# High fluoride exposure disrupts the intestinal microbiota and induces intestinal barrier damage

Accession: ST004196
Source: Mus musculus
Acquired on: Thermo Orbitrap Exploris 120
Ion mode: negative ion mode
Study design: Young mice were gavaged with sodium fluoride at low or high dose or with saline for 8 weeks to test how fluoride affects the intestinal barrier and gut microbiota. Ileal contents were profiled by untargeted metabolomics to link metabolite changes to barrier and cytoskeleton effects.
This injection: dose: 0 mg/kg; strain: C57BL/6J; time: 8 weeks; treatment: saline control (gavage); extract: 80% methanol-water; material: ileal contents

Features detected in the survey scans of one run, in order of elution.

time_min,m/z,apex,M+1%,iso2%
3.60,401.1813,6.7e5,23,-
3.60,323.0801,5.8e5,-,-
3.60,421.1831,4.7e5,31,-
3.60,389.0903,1.5e6,18,-
3.60,376.1791,8.8e5,20,-
3.60,306.1189,6.6e5,-,-
3.60,279.1001,4.5e5,-,-
3.61,381.0754,3.6e6,17,3
3.61,247.1183,2.3e6,11,-
3.61,186.1132,1.1e6,10,-
3.61,213.9635,8.1e5,8,11
3.61,466.2338,4.8e5,34,-
3.61,229.1441,2.8e6,14,-
3.61,565.1193,1.1e6,31,-
3.61,316.1662,1.0e6,15,-
3.61,158.0819,5.3e5,-,-
3.61,277.1553,5.2e5,-,-
3.61,411.2380,4.5e5,-,-
3.61,593.1503,4.5e5,29,-
3.62,217.1078,1.6e6,11,-
3.62,375.1079,8.0e5,24,-
3.62,403.1537,6.7e5,20,-
3.62,595.3454,4.9e5,26,-
3.63,379.0962,7.8e5,18,-
3.63,934.3607,6.4e5,47,21
3.63,294.0978,5.4e5,21,-
3.63,541.1638,4.6e5,20,-
3.63,146.0608,4.5e5,-,-
3.64,239.0921,1.8e6,11,-
3.64,212.0925,8.7e5,11,-
3.64,335.1248,7.8e5,18,16
3.64,481.2437,6.3e5,30,-
3.64,215.0922,4.4e5,-,-
3.65,230.1030,3.4e6,12,-
3.65,225.1128,2.1e6,12,-
3.65,409.0591,1.8e6,20,-
3.65,275.1033,8.5e5,-,-
3.65,488.1588,8.5e5,27,-
3.65,320.1168,6.2e5,-,-
3.65,72.9781,4.7e5,-,-
